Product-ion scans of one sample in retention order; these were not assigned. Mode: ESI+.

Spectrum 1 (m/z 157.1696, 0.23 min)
s (over 50%): 133.9789,142.9840
m (15 to 50%): 124.9749
w (up to 15%): 78.9993,97.0073,103.9971,106.9921,115.9683,134.9785,135.9761,140.1446,143.9861,144.9823,152.9529

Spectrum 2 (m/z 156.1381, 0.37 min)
s (over 50%): 133.9790,142.9849
m (15 to 50%): 78.9979,97.0085,125.0024
w (up to 15%): 60.9878,63.0013,103.9958,105.0000,106.9667,106.9917,115.9685,124.9777,134.9413,135.9416,143.9857,151.9878,152.9510

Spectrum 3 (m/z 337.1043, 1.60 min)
s (over 50%): 294.9175,312.9278
m (15 to 50%): 276.9073,290.8955,308.9050,313.9273,337.1008
w (up to 15%): 281.8969,286.9009,295.9127,296.9151,298.9094,299.9065,309.8828,314.9276,317.9301

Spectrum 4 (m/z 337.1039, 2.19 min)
s (over 50%): 294.9181,312.9290
m (15 to 50%): 276.9061,290.8970,308.9048,314.9264,337.1053
w (up to 15%): 258.8970,269.9204,272.8924,277.9063,294.8720,295.9193,296.9154,297.8995,298.9048,299.9023,309.9117,313.9308,329.8840,330.8952,331.2189

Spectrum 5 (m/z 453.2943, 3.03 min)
s (over 50%): 102.0908,152.1072,414.8612
m (15 to 50%): 128.1048,135.1065,239.0910,352.8764,359.8659,368.8799,370.8826,394.8510,396.8486,412.8549,415.8544,416.8564,432.8640,434.8691,446.8513,450.8703,451.2067,453.2917
w (up to 15%): 327.8846

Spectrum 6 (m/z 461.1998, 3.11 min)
s (over 50%): 461.2005
m (15 to 50%): 459.1838
w (up to 15%): 318.8766,368.8813,428.8522,446.8598

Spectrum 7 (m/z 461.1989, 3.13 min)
s (over 50%): 461.1986
m (15 to 50%): 459.1825
w (up to 15%): 368.8800,370.1849,411.8378,428.8519,446.8631

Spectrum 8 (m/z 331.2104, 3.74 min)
s (over 50%): 331.2088
w (up to 15%): 81.0709,123.1166,149.0571,265.9078,269.9118,281.9008,290.8972,291.8925,299.9009,329.1913

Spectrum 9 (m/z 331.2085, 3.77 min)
s (over 50%): 331.2081
m (15 to 50%): 329.1917
w (up to 15%): 115.0402,123.1145,193.9437,202.1075,220.9358,269.9182,290.8981,299.9056,308.9127

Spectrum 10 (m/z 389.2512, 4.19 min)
s (over 50%): 389.2526
m (15 to 50%): 336.9141,364.9058
w (up to 15%): 262.9186,269.9154,292.9034,299.9054,300.8953,318.9064,332.8555,336.8770,346.9010,354.9254,368.8809,387.2345

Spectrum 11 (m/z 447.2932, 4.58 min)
s (over 50%): 447.2928
w (up to 15%): 202.1119,262.9167,263.9152,321.8788,350.8825,368.8897,428.8549

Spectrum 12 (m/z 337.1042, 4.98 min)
s (over 50%): 226.1548
m (15 to 50%): 142.0861,294.9196,308.9088,312.9266
w (up to 15%): 116.0691,125.1047,153.1279,154.1330,157.0963,166.1325,227.1576,272.8861,290.8983,295.9174,296.9166,299.9031,310.2521,313.9319,314.9288,331.2114

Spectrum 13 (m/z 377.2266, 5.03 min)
s (over 50%): 377.2242
w (up to 15%): 129.0653,290.8979,303.1389,308.9074,329.8825,330.8930,331.2076,332.8757

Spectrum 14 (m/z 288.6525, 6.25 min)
s (over 50%): 104.1068,136.9305,154.9410,172.9517,184.0717,190.9624,216.9783,228.9772
m (15 to 50%): 86.0975,112.9900,118.9204,125.0003,180.9578,198.9665,210.9682,246.9905
w (up to 15%): 91.0552,131.0031,162.9446,192.9616,194.0689

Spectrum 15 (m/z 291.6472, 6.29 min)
s (over 50%): 104.1064,184.0725
m (15 to 50%): 112.9913,124.9991,131.0006,136.9303,149.0108,154.9408,162.9466,172.9521,180.9562,190.9630,198.9671,210.9670,216.9776,228.9792
w (up to 15%): 86.0975,91.0553,105.0704,139.0330,185.0762,246.9895

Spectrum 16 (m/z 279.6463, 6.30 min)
s (over 50%): 184.0733
m (15 to 50%): 104.1061,112.9910,124.9994,136.9316,149.0121,154.9424,172.9521,180.9572,190.9616,198.9662,216.9774,228.9782
w (up to 15%): 81.0708,86.0972,105.1095,118.9205,131.0009,162.9443,192.9561,193.9440,240.0979

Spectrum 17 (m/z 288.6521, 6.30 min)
s (over 50%): 184.0730
m (15 to 50%): 86.0967,104.1062,124.9990,131.0017,136.9306,154.9413,172.9510,180.9560,190.9615,198.9682,216.9771,240.0993
w (up to 15%): 112.9903,139.0293,148.0361,149.0114,162.9446,181.0255,210.9692,228.9790,258.0418

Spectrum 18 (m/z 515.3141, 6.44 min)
s (over 50%): 104.1070,459.2479
m (15 to 50%): 146.9816,313.2738,460.2524
w (up to 15%): 86.0970,105.1103,184.0734,240.0993,314.2771,478.3301,479.3326,485.7759,486.2757,515.3129

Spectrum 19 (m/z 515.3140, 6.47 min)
s (over 50%): 104.1070,459.2484
m (15 to 50%): 146.9813,313.2729,460.2516
w (up to 15%): 86.0972,184.0723,240.0998,314.2785,478.3300,485.7769,515.3145

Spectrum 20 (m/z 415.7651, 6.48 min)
s (over 50%): 184.0727
m (15 to 50%): 104.1070,112.9911,131.0017,158.0403,167.0442,216.9770,228.9787,240.0985,277.1536,331.2169,335.1891,353.1988
w (up to 15%): 124.9996,149.0125,180.9579,198.9671,210.9683,258.0408,268.1486,313.2064,314.0657

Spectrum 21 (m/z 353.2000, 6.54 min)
s (over 50%): 335.1904,353.1993
m (15 to 50%): 336.1945
w (up to 15%): 124.1133,136.0498,137.0572,138.0491,248.9369,317.1763

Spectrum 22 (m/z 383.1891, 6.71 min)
s (over 50%): 365.1776,383.1908
m (15 to 50%): 227.0579,343.2057,361.2216
w (up to 15%): 97.9662,133.9891,205.0585,209.0463,210.0568,229.0720,239.0592,241.0711,275.1006,280.1007,283.2641,293.1046,325.1985,337.2005,344.2195,355.2170,366.1813

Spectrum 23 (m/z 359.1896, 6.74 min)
s (over 50%): 341.1794,359.1890
m (15 to 50%): 342.1833
w (up to 15%): 97.9679,110.9755,115.9775,128.9870,129.9934,146.9957,151.9969,165.0057,183.0330,184.0398,189.0421,201.0433,203.0597,236.0705,247.0644,254.0822,265.0744,267.0883,357.1718

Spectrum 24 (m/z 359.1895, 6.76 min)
s (over 50%): 341.1788,359.1889
w (up to 15%): 97.9683,110.9754,129.9950,146.9944,148.0029,165.0036,166.0139,183.0335,201.0435,214.0515,228.0639,229.0479,242.0807,247.0597,248.0725,254.0832,262.9199,265.0736,266.0793,342.1808

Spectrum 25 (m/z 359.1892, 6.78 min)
s (over 50%): 341.1790,359.1888
w (up to 15%): 97.9674,105.0010,110.9756,115.9787,123.0125,128.9848,129.9935,146.9948,148.0034,165.0057,166.0157,183.0300,201.0423,203.0577,236.0729,247.0624,254.0821,265.0733,342.1827,343.1875

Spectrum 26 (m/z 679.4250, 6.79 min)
s (over 50%): 359.1888,377.1996
m (15 to 50%): 341.1785,360.1925
w (up to 15%): 342.1816,361.2000,378.2034,379.2127

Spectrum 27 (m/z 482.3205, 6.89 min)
s (over 50%): 283.2626,341.3049
m (15 to 50%): 284.2667,342.3095
w (up to 15%): 95.0875,109.1011,339.2813,482.3196

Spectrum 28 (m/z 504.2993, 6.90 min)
s (over 50%): 283.2619
m (15 to 50%): 184.0729,284.2659,504.2984
w (up to 15%): 102.0898,120.9655,285.2660,341.2979,380.3113,381.3252,433.1914,451.2068,459.2522,461.2637

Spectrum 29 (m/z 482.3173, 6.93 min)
s (over 50%): 283.2627
m (15 to 50%): 284.2663,341.3036
w (up to 15%): 285.2724,310.3123,339.2885,342.3081,482.3146

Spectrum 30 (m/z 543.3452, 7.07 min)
s (over 50%): 487.2792
m (15 to 50%): 104.1069,146.9813,341.3042,488.2827
w (up to 15%): 86.0973,184.0718,477.2285,506.3629

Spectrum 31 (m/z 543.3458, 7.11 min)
s (over 50%): 487.2796
m (15 to 50%): 104.1066,146.9821,341.3050,488.2843
w (up to 15%): 86.0973,105.1113,184.0725,342.3082,506.3632,513.8087,543.3452

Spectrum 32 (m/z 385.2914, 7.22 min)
s (over 50%): 385.2928
m (15 to 50%): 283.2639,369.2073
w (up to 15%): 131.0845,146.9989,275.0889,284.2653,293.1024,296.8750,337.2048,355.2216,373.2249

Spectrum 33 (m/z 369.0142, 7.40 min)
s (over 50%): 309.2776
m (15 to 50%): 310.2829
w (up to 15%): 95.0846,154.9390,172.9527,247.9281,259.0839

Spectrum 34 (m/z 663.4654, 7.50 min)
s (over 50%): 663.4653
w (up to 15%): 184.0728,204.0325,311.2952,341.3058,368.3544,572.2492,622.0217

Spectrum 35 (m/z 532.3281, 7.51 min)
s (over 50%): 311.2943
m (15 to 50%): 312.2974,532.3283
w (up to 15%): 102.0914,313.3014,408.3458

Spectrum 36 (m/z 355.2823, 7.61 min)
s (over 50%): 355.2819
m (15 to 50%): 335.1901
w (up to 15%): 220.9385,317.1783,338.3669

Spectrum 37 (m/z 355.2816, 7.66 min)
s (over 50%): 355.2814
m (15 to 50%): 303.1822,317.1805,335.1897
w (up to 15%): 124.9972,184.0730,220.9304,285.1749,304.1824,305.1837,321.1916

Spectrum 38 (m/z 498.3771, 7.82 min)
s (over 50%): 362.2613,371.2646,371.7673
m (15 to 50%): 184.0728,198.9673,216.9790,264.2667,362.7628,380.2699
w (up to 15%): 95.0869,123.1153,162.9455,180.9579,253.1422,258.0417,262.1493,363.2615,372.2616,380.7705,381.2772,418.2012,441.2178

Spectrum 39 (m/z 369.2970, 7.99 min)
s (over 50%): 369.2973
m (15 to 50%): 311.2923
w (up to 15%): 180.9566,312.2947,337.2022,338.2090,339.2145,341.1992

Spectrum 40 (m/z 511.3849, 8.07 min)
s (over 50%): 362.2599,371.2643,371.7671
m (15 to 50%): 264.2680,362.7592,380.2706
w (up to 15%): 86.0964,162.9494,184.0722,198.9699,216.9779,240.0327,248.1465,252.1534,253.1422,258.0421,363.2583,372.2717,380.7735,389.2796,389.7737,436.2133

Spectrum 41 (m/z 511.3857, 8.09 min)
s (over 50%): 362.2579,371.2637,371.7675
m (15 to 50%): 216.9774,258.0396,264.2666,362.7600,380.2674,380.7703
w (up to 15%): 180.9571,184.0731,198.9684,240.0279,253.1438,265.2727,276.0470,363.2611,372.2668,381.2703,389.2769,418.2021,436.2128

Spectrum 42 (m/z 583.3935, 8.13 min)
s (over 50%): 583.3947
w (up to 15%): 184.0720,580.3582,580.8779

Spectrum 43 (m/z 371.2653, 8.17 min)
s (over 50%): 198.9680,216.9782,264.2678,311.2935
m (15 to 50%): 104.1061,162.9448,180.9564,184.0720,258.0386,265.2705,312.2971,362.2581,362.7612,371.2669
w (up to 15%): 136.9293,148.0373,154.9440,172.9521,190.9624,240.0304,253.1427,369.2977

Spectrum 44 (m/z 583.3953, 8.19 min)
s (over 50%): 583.3932
w (up to 15%): 184.0739,240.9182,264.2653

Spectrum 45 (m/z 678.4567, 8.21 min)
s (over 50%): 678.4548
m (15 to 50%): 184.0716
w (up to 15%): 311.2979,371.2645,380.2695,495.3957

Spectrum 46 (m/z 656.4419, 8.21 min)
s (over 50%): 656.4406
w (up to 15%): 184.0738,519.2600,653.4069

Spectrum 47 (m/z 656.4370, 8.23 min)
s (over 50%): 656.4418
m (15 to 50%): 184.0727
w (up to 15%): 653.3990,654.4113

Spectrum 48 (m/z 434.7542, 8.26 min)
s (over 50%): 86.0980,163.0158,184.0732,343.1990
m (15 to 50%): 180.9623,289.1318,345.2062,419.2555

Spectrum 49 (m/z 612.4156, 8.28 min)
s (over 50%): 612.4148
w (up to 15%): 184.0712,447.2967

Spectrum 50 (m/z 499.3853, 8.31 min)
s (over 50%): 371.2656
m (15 to 50%): 216.9780,258.0394,264.2690,362.2591,362.7600,371.7644,380.2698,497.2783
w (up to 15%): 86.0972,104.1053,180.9581,184.0721,198.9660,226.9549,248.1479,265.2715,322.8670,363.2600,372.2698,380.7737,381.2705

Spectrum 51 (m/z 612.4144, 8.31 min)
s (over 50%): 612.4146
w (up to 15%): 331.2134,609.4108

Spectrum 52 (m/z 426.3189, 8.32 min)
s (over 50%): 313.2040,331.2152
m (15 to 50%): 314.2065,332.2212,349.2245
w (up to 15%): 220.9362,295.1958,296.1964,333.2249,334.2155

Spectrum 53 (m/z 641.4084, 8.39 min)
s (over 50%): 641.4074
m (15 to 50%): 639.3924
w (up to 15%): 134.0559,184.0725,283.2601,301.2137,311.2894,365.3026,556.3638,638.3868,638.4598

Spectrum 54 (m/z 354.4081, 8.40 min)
s (over 50%): 354.4084
m (15 to 50%): 184.0726,264.2672
w (up to 15%): 86.0984,124.9982,242.2858,265.2764,313.2068,331.2111

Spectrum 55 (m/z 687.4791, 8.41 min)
s (over 50%): 685.4626,687.4791
m (15 to 50%): 685.9624
w (up to 15%): 184.0723,373.2353,391.2445

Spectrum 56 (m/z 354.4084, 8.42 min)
s (over 50%): 184.0723,354.4093
m (15 to 50%): 264.2663
w (up to 15%): 86.0980,124.9991,185.0744,242.2871,265.2714,331.2144

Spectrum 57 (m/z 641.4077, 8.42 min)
s (over 50%): 641.4088
m (15 to 50%): 639.3955
w (up to 15%): 184.0708,283.2570,362.2567,371.2668,371.7692,380.2656,380.7709,389.7751,557.3566,601.3591,638.3762,638.4685,639.2500,639.4704

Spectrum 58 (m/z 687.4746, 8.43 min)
s (over 50%): 685.4616,685.9651,687.4761
w (up to 15%): 184.0731,684.4370,685.3604

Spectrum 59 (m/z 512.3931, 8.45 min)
s (over 50%): 362.2597,371.2652
m (15 to 50%): 258.0419,264.2690,362.7605,371.7658,380.2705,380.7708
w (up to 15%): 86.0955,162.9455,180.9570,184.0710,198.9631,216.9819,248.1459,261.1561,265.2679,363.2639,372.2669,436.2117,510.2748

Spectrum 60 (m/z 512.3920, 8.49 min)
s (over 50%): 362.2590,371.2648,371.7664
m (15 to 50%): 264.2665,362.7627,380.2674,380.7731
w (up to 15%): 86.0971,180.9566,184.0722,198.9640,216.9791,253.1403,258.0424,265.2758,276.0566,362.4398,363.2624,372.2686,389.2670,418.1993,436.2208

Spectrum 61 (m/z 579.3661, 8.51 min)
s (over 50%): 277.1400
m (15 to 50%): 184.0734,278.1442
w (up to 15%): 104.1065,125.0009

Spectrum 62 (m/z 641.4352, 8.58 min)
s (over 50%): 641.4343
w (up to 15%): 184.0730,283.2597,322.8673,430.8356,460.8046,639.3926

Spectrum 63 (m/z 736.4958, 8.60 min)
s (over 50%): 736.4954
m (15 to 50%): 184.0725
w (up to 15%): 120.9674,164.0076,185.0751,337.1067,381.3023,597.4851,598.4944,599.5063,601.5090,695.4584,733.4506

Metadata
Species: Mus musculus
MS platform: impact
Study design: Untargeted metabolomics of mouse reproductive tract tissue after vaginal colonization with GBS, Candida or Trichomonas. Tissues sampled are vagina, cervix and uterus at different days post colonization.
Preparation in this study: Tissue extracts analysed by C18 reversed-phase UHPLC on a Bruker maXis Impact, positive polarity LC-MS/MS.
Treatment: Candida colonization
Material: uterus
Method: C18 RP-UHPLC positive maXis Impact
